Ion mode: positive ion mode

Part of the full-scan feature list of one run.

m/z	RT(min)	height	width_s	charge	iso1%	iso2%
343.287	7.51	1.8e4	17	1	11	-
149.082	7.51	4.2e3	18	-	-	-
709.492	7.51	3.7e3	6	-	-	-
256.263	7.52	1.6e4	4	1	16	-
744.578	7.52	5.9e3	5	-	-	-
146.980	7.53	5.5e3	55	-	-	-
400.276	7.53	5.1e3	4	-	-	-
378.297	7.53	4.4e3	8	-	-	-
400.768	7.53	3.6e3	19	2	31	-
255.232	7.54	6.9e3	3	-	-	-
293.177	7.54	6.6e3	2	-	-	-
352.178	7.54	1.9e4	3	1	20	40
219.210	7.54	1.9e4	3	1	16	-
311.151	7.54	1.8e4	2	1	22	43
334.203	7.54	8.6e3	2	-	-	-
318.226	7.54	6.4e3	3	1	30	-
735.671	7.55	1.5e4	3	-	-	-
796.540	7.55	7.7e3	3	-	-	-
378.183	7.56	8.7e3	3	2	40	-
529.256	7.56	8.2e3	3	1	28	-
473.416	7.56	2.3e4	2	-	-	-
721.185	7.56	2.2e4	3	-	-	-
377.185	7.56	1.8e4	3	2	45	-
159.076	7.56	1.7e4	3	-	-	-
753.359	7.56	9.6e3	3	1	43	-
325.138	7.56	8.9e3	3	-	-	-
360.210	7.56	7.8e3	2	2	69	-
585.318	7.56	5.0e3	2	-	-	-
804.399	7.57	9.8e3	3	1	41	-
703.845	7.57	9.4e3	4	-	-	-
721.559	7.57	7.1e3	1	-	-	-
703.448	7.57	5.5e3	3	1	34	-
777.380	7.57	3.6e3	3	-	-	-
670.419	7.58	6.9e3	5	-	-	-
524.371	7.58	5.0e3	7	-	-	-
717.892	7.58	2.5e4	2	-	-	-
207.138	7.58	2.1e4	3	1	13	-
712.452	7.58	1.4e4	2	1	59	-
603.534	7.58	1.2e4	6	1	41	-
115.054	7.58	1.1e4	3	-	-	-
171.117	7.58	8.7e3	3	-	-	-
365.161	7.58	7.6e3	5	-	-	-
755.370	7.58	6.6e3	3	1	33	84
121.100	7.58	5.9e3	3	-	-	-
105.070	7.58	5.5e3	3	-	-	-
510.448	7.58	5.2e3	3	-	-	-
149.096	7.58	4.6e3	2	-	-	-
117.069	7.58	4.2e3	3	-	-	-
575.498	7.58	4.1e3	9	-	-	-
625.517	7.58	3.9e3	14	1	46	-
629.548	7.58	3.8e3	8	-	-	-
157.101	7.58	3.8e3	3	-	-	-
433.194	7.58	3.6e3	2	-	-	-
168.081	7.58	3.6e3	1	-	-	-
118.066	7.59	2.7e4	14	-	-	-
778.535	7.59	2.0e4	3	-	-	-
766.572	7.59	1.9e4	3	1	37	-
359.166	7.59	1.5e4	4	1	22	-
687.389	7.59	1.5e4	4	1	41	43
245.227	7.59	1.3e4	2	-	-	-
147.044	7.59	1.3e4	2	-	-	-
605.551	7.59	1.3e4	5	1	39	-
217.158	7.59	1.3e4	3	-	-	-
752.521	7.59	1.2e4	4	1	28	-
627.533	7.59	1.1e4	15	1	37	-
128.061	7.59	1.1e4	3	-	-	-
203.180	7.59	1.1e4	3	-	-	-
739.391	7.59	1.1e4	2	-	-	-
517.291	7.59	1.0e4	2	-	-	-
223.170	7.59	9.8e3	3	-	-	-
249.185	7.59	9.7e3	3	-	-	-
724.518	7.59	9.4e3	4	-	-	-
131.086	7.59	9.2e3	3	-	-	-
185.133	7.59	8.8e3	2	-	-	-
177.164	7.59	7.6e3	3	-	-	-
411.181	7.59	7.3e3	6	1	27	-
189.126	7.59	6.4e3	3	-	-	-
191.181	7.59	6.4e3	3	-	-	-
135.118	7.59	6.0e3	4	-	-	-
91.054	7.59	5.5e3	3	-	-	-
175.149	7.59	5.4e3	3	-	-	-
193.123	7.59	5.2e3	3	-	-	-
358.166	7.59	5.1e3	3	-	-	-
129.069	7.59	5.0e3	3	-	-	-
338.340	7.59	5.0e3	10	-	-	-
163.148	7.59	5.0e3	4	-	-	-
167.106	7.59	4.9e3	4	-	-	-
609.486	7.59	4.9e3	3	1	41	-
546.357	7.59	4.8e3	3	-	-	-
137.133	7.59	4.8e3	3	-	-	-
151.148	7.59	4.7e3	4	-	-	-
133.101	7.59	4.4e3	2	-	-	-
119.086	7.59	4.2e3	3	-	-	-
471.333	7.59	4.2e3	22	-	-	-
213.163	7.59	3.9e3	3	-	-	-
187.148	7.59	3.8e3	3	-	-	-
601.510	7.59	3.7e3	2	-	-	-
173.133	7.59	3.7e3	3	-	-	-
243.213	7.59	3.7e3	2	-	-	-
625.524	7.59	3.6e3	3	1	49	-
768.580	7.59	2.4e4	3	1	25	-
732.553	7.59	1.8e4	34	-	-	-
565.313	7.59	1.8e4	10	1	28	-
669.416	7.59	1.7e4	5	-	-	-
833.586	7.59	9.0e3	4	-	-	-
794.589	7.59	7.4e3	3	-	-	-
209.154	7.59	7.1e3	3	-	-	-
346.273	7.59	6.8e3	3	-	-	-
721.580	7.59	6.5e3	5	1	52	-
675.431	7.59	5.9e3	3	1	45	-
725.830	7.59	5.6e3	3	-	-	-
161.097	7.59	4.9e3	3	-	-	-
730.523	7.59	4.9e3	2	-	-	-
145.100	7.59	4.8e3	3	-	-	-
496.338	7.59	4.7e3	10	-	-	-
876.570	7.59	4.2e3	3	1	48	38
731.604	7.59	4.2e3	10	-	-	-
594.484	7.59	3.9e3	6	-	-	-
639.283	7.59	3.6e3	8	-	-	-
522.353	7.59	3.5e3	13	-	-	-
850.551	7.60	2.5e4	4	1	40	-
746.595	7.60	1.2e4	38	1	37	-
169.026	7.60	1.2e4	9	-	-	-
113.000	7.60	5.0e3	9	-	-	-
417.199	7.60	4.9e3	4	-	-	-
793.544	7.60	4.3e3	3	-	-	-
848.542	7.60	4.2e3	4	-	-	-
502.329	7.60	1.0e4	4	-	-	-
794.598	7.60	7.4e3	4	-	-	-
813.683	7.60	7.1e3	9	1	43	-
772.613	7.60	4.3e3	43	-	-	-
770.607	7.60	3.8e3	7	-	-	-
715.666	7.61	6.6e3	2	-	-	-
645.298	7.61	5.6e3	16	-	-	-
487.244	7.61	4.0e3	3	-	-	-
731.365	7.61	1.7e4	3	1	39	-
425.288	7.62	9.2e3	3	1	23	-
740.482	7.63	8.8e3	5	-	-	-
738.466	7.63	5.1e3	3	1	55	-
133.064	7.63	3.8e3	3	-	-	-
143.958	7.65	3.9e3	3	-	-	-
149.082	7.65	3.7e3	3	-	-	-
369.209	7.66	2.3e4	2	-	-	-
199.188	7.66	8.3e3	87	-	-	-
353.234	7.66	4.7e3	2	-	-	-
247.167	7.66	4.3e3	3	-	-	-
385.179	7.66	3.9e3	4	-	-	-
506.360	7.67	5.7e3	4	1	26	-
443.216	7.68	4.6e3	3	-	-	-
743.557	7.68	1.1e4	3	-	-	-
577.520	7.68	9.3e3	6	1	44	-
876.569	7.68	8.4e3	4	1	47	-
303.218	7.68	5.9e3	4	-	-	-
816.585	7.68	4.8e3	4	1	32	-
259.242	7.68	4.7e3	2	-	-	-
400.304	7.68	4.5e3	54	-	-	-
383.278	7.68	4.1e3	59	-	-	-
689.398	7.68	3.9e3	3	1	38	-
445.333	7.68	3.7e3	6	-	-	-
601.519	7.68	3.4e3	15	-	-	-
723.494	7.69	2.7e4	4	-	-	-
760.866	7.69	2.7e4	36	1	6	-
783.074	7.69	2.4e4	3	-	-	-
666.481	7.69	2.1e4	3	1	33	29
343.286	7.69	1.8e4	21	2	48	-
413.266	7.69	1.6e4	16	-	-	-
834.597	7.69	1.6e4	4	-	-	-
724.507	7.69	1.4e4	3	-	-	-
744.581	7.69	1.4e4	8	-	-	-
175.149	7.69	1.3e4	3	1	14	-
161.132	7.69	1.2e4	3	-	-	-
189.164	7.69	1.2e4	3	-	-	-
344.242	7.69	1.1e4	4	1	32	19
789.621	7.69	1.1e4	32	-	-	-
437.196	7.69	9.6e3	6	-	-	-
360.221	7.69	9.0e3	4	-	-	-
193.159	7.69	8.8e3	3	-	-	-
546.488	7.69	8.5e3	3	1	37	-
147.116	7.69	8.4e3	3	-	-	-
133.101	7.69	7.4e3	3	-	-	-
207.175	7.69	7.4e3	3	-	-	-
149.133	7.69	7.4e3	3	-	-	-
792.585	7.69	7.2e3	4	-	-	-
179.142	7.69	7.1e3	3	-	-	-
463.214	7.69	6.9e3	9	1	21	-
221.227	7.69	6.8e3	3	-	-	-
518.319	7.69	6.4e3	3	-	-	-
763.603	7.69	6.2e3	38	-	-	-
599.502	7.69	5.8e3	4	1	38	-
543.480	7.69	5.7e3	3	1	42	-
135.117	7.69	5.3e3	3	-	-	-
105.070	7.69	5.2e3	3	-	-	-
721.471	7.69	5.1e3	3	-	-	-
119.086	7.69	5.0e3	3	-	-	-
745.594	7.69	4.9e3	38	-	-	-
546.355	7.69	4.9e3	3	-	-	-
783.212	7.69	4.8e3	3	-	-	-
795.580	7.69	4.8e3	3	-	-	-
165.127	7.69	4.7e3	3	-	-	-
616.467	7.69	4.5e3	3	-	-	-
121.101	7.69	4.2e3	4	-	-	-
91.054	7.69	3.8e3	3	-	-	-
700.484	7.69	3.8e3	4	-	-	-
749.512	7.69	3.8e3	3	-	-	-
575.506	7.69	3.6e3	8	-	-	-
750.532	7.69	3.6e3	4	1	52	-
711.543	7.69	3.6e3	3	-	-	-
752.523	7.69	2.6e4	4	1	27	-
828.550	7.69	2.6e4	3	1	37	29
854.561	7.69	1.9e4	4	1	41	17
833.646	7.69	1.7e4	3	-	-	-
835.661	7.69	1.5e4	3	1	40	17
794.585	7.69	1.5e4	3	1	27	56
335.165	7.69	1.4e4	4	1	20	-
639.389	7.69	1.0e4	3	1	34	47
537.215	7.69	8.6e3	3	1	23	-
740.553	7.69	8.4e3	3	-	-	-
790.558	7.69	7.9e3	4	-	-	-
163.147	7.69	7.8e3	3	-	-	-
485.206	7.69	6.0e3	3	-	-	-
780.833	7.69	5.5e3	3	-	-	-
461.195	7.69	5.1e3	3	-	-	-
941.609	7.69	4.6e3	3	1	55	51
217.107	7.69	4.5e3	4	-	-	-
181.160	7.69	3.9e3	3	-	-	-
536.371	7.69	3.7e3	3	-	-	-
334.167	7.69	3.7e3	3	-	-	-
405.156	7.69	3.6e3	2	-	-	-
109.101	7.69	3.5e3	2	-	-	-
640.389	7.69	3.5e3	4	-	-	-
764.547	7.69	3.5e3	4	-	-	-
495.246	7.70	2.8e4	3	1	19	-
741.535	7.70	1.7e4	4	1	76	-
361.234	7.70	1.6e4	47	-	-	-
707.376	7.70	1.4e4	3	-	-	-
393.198	7.70	1.0e4	3	1	18	-
793.546	7.70	1.0e4	4	-	-	-
848.537	7.70	9.3e3	4	-	-	-
301.076	7.70	8.7e3	7	-	-	-
709.374	7.70	5.7e3	3	-	-	-
406.264	7.70	5.4e3	41	-	-	-
461.189	7.70	5.2e3	3	-	-	-
822.528	7.70	3.7e3	5	-	-	-
473.142	7.70	3.6e3	3	-	-	-
802.519	7.70	3.5e3	3	-	-	-
414.271	7.70	3.8e3	13	-	-	-
182.962	7.71	4.4e3	47	-	-	-
445.338	7.71	3.6e3	10	-	-	-
600.402	7.71	3.4e3	2	-	-	-
494.317	7.71	7.4e3	26	-	-	-
357.301	7.72	1.2e4	3	1	21	-
626.403	7.72	4.7e3	4	-	-	-
247.241	7.72	4.6e3	2	-	-	-
626.395	7.73	4.8e3	37	-	-	-
427.357	7.74	2.6e4	3	1	30	-
282.281	7.74	6.1e3	2	-	-	-
415.236	7.74	5.7e3	3	1	27	-
353.265	7.74	5.1e3	3	-	-	-
471.328	7.74	3.7e3	3	-	-	-
218.151	7.74	3.4e3	23	-	-	-
185.115	7.74	6.8e3	26	-	-	-
744.575	7.77	8.2e3	3	-	-	-
354.282	7.77	5.1e3	5	1	23	33
280.098	7.77	3.6e3	5	-	-	-
824.552	7.78	3.6e3	6	-	-	-
492.345	7.78	3.8e3	4	-	-	-
217.107	7.79	5.9e3	5	-	-	-
833.643	7.79	4.8e3	2	-	-	-
210.128	7.79	6.2e3	3	-	-	-
478.327	7.79	5.3e3	17	-	-	-
472.359	7.79	4.1e3	10	-	-	-
471.329	7.79	3.7e3	3	-	-	-
472.366	7.80	4.2e3	6	-	-	-
166.102	7.80	3.8e3	5	-	-	-
744.588	7.80	8.5e3	2	-	-	-
229.139	7.80	6.2e3	3	-	-	-
331.262	7.81	1.9e4	3	1	23	-
104.107	7.81	6.9e3	7	-	-	-
387.182	7.81	5.6e3	3	-	-	-
280.095	7.81	3.9e3	3	-	-	-
375.227	7.82	1.3e4	3	-	-	-
733.556	7.82	3.7e3	21	-	-	-
247.244	7.82	1.5e4	3	1	19	-
744.577	7.82	8.0e3	3	-	-	-
376.273	7.82	5.4e3	2	2	50	-
512.501	7.83	2.0e4	3	1	30	5
441.253	7.83	1.2e4	3	1	24	-
362.237	7.83	4.4e3	18	-	-	-
558.352	7.84	1.9e4	4	1	27	-
600.400	7.85	1.4e4	3	1	27	-
351.227	7.85	1.1e4	3	1	17	-
345.211	7.85	5.3e3	3	-	-	-
794.598	7.85	3.8e3	3	-	-	-
366.187	7.85	3.4e3	4	-	-	-
730.534	7.86	4.6e3	4	-	-	-
371.101	7.87	9.1e3	3	1	34	25
355.069	7.87	8.2e3	3	1	33	-
559.131	7.88	1.7e4	3	1	43	30
539.350	7.88	1.2e4	3	1	25	-
167.989	7.88	4.3e3	21	-	-	-
91.506	7.89	1.6e4	24	-	-	-
100.957	7.89	7.2e3	22	-	-	-
399.770	7.89	4.6e3	14	-	-	-
284.910	7.89	3.5e3	48	-	-	-
279.092	7.90	2.0e4	66	-	-	-
217.107	7.90	6.4e3	3	-	-	-
867.541	7.90	2.5e4	33	-	-	-
99.513	7.90	1.4e4	22	-	-	-
621.438	7.90	1.1e4	48	-	-	-
427.306	7.90	5.1e3	14	-	-	-
165.991	7.91	1.1e4	24	-	-	-
865.523	7.91	4.7e3	22	-	-	-
145.955	7.91	3.9e3	23	-	-	-
98.962	7.91	1.8e4	24	-	-	-
833.647	7.91	5.1e3	8	-	-	-
143.959	7.92	9.2e3	24	-	-	-
428.336	7.92	7.2e3	13	1	24	-
217.104	7.92	6.7e3	10	-	-	-
100.511	7.92	5.6e3	23	-	-	-
516.383	7.92	3.9e3	8	-	-	-
69.995	7.92	3.9e3	24	-	-	-
166.105	7.92	4.9e3	23	-	-	-
91.009	7.92	3.4e3	24	-	-	-
142.988	7.93	6.0e3	25	-	-	-
236.073	7.93	4.9e3	16	-	-	-
709.494	7.93	4.2e3	27	-	-	-
868.543	7.93	1.0e4	34	-	-	-
565.362	7.93	8.0e3	3	1	30	-
489.361	7.93	7.2e3	76	-	-	-
472.364	7.93	6.1e3	14	-	-	-
166.102	7.93	4.2e3	3	-	-	-
167.986	7.93	4.1e3	11	-	-	-
103.956	7.94	1.6e4	26	-	-	-
329.270	7.94	4.7e3	10	-	-	-
883.500	7.94	4.6e3	32	1	39	-
229.142	7.95	7.0e3	19	-	-	-
812.607	7.95	4.7e3	14	-	-	-
893.557	7.95	4.1e3	33	1	43	-
280.095	7.95	3.8e3	6	-	-	-
882.491	7.96	6.6e3	32	-	-	-
140.996	7.97	1.4e4	25	-	-	-
111.021	7.97	5.7e3	31	-	-	-
322.348	7.98	1.2e4	4	-	-	-
494.763	7.98	6.4e3	2	-	-	-
825.479	7.98	4.8e3	26	1	54	-
604.434	7.98	3.7e3	8	-	-	-
186.981	7.98	6.6e3	23	-	-	-
516.577	7.98	5.6e3	3	-	-	-
558.387	7.98	4.3e3	3	-	-	-
184.986	7.99	1.7e4	23	-	-	-
536.406	7.99	1.2e4	4	-	-	-
667.560	7.99	4.8e3	3	1	47	-
359.241	8.00	4.9e3	22	-	-	-
713.446	8.00	3.7e3	3	-	-	-
718.573	8.00	3.5e3	39	-	-	-
125.986	8.01	2.2e4	1	-	-	-
256.267	8.01	7.9e3	3	-	-	-
393.211	8.01	7.1e3	2	-	-	-
310.313	8.01	6.2e3	1	-	-	-
389.197	8.01	2.5e4	3	1	21	35
377.241	8.01	1.7e4	3	1	20	-
564.340	8.01	8.4e3	3	-	-	-
340.292	8.01	5.7e3	19	-	-	-
812.611	8.01	5.1e3	9	-	-	-
489.235	8.01	4.6e3	16	-	-	-
735.585	8.01	3.6e3	31	-	-	-
734.566	8.02	1.5e4	25	-	-	-
562.420	8.02	6.7e3	4	1	29	-
707.592	8.02	4.8e3	14	-	-	-
483.343	8.02	4.6e3	3	-	-	-
194.154	8.02	1.6e4	115	-	-	-
540.338	8.03	3.5e3	6	-	-	-
422.302	8.03	3.7e3	4	-	-	-
280.095	8.03	3.5e3	2	-	-	-
184.074	8.04	2.2e4	49	-	-	-
359.243	8.04	4.8e3	4	-	-	-
560.405	8.04	1.9e4	6	1	30	-
665.465	8.04	7.3e3	59	-	-	-
229.139	8.05	6.9e3	8	-	-	-
217.104	8.05	6.4e3	2	-	-	-
561.407	8.05	5.7e3	10	-	-	-
229.142	8.06	6.5e3	2	-	-	-
445.336	8.06	4.0e3	50	-	-	-
342.278	8.06	3.4e3	8	2	49	-
540.533	8.06	1.7e4	3	1	36	-
125.084	8.06	1.4e4	27	-	-	-
354.286	8.06	5.6e3	18	-	-	-
731.602	8.06	3.8e3	29	-	-	-
564.438	8.08	1.1e4	4	1	31	-
169.026	8.08	9.9e3	17	-	-	-
434.275	8.09	1.7e4	16	1	16	-
104.107	8.09	4.7e3	10	-	-	-
586.420	8.09	1.0e4	3	-	-	-
113.000	8.09	4.3e3	17	-	-	-
511.224	8.09	4.0e3	3	-	-	-
740.529	8.09	3.9e3	5	-	-	-
670.426	8.10	3.8e3	3	-	-	-
359.237	8.11	4.9e3	2	-	-	-
217.104	8.11	4.9e3	2	-	-	-
813.683	8.11	3.5e3	14	-	-	-
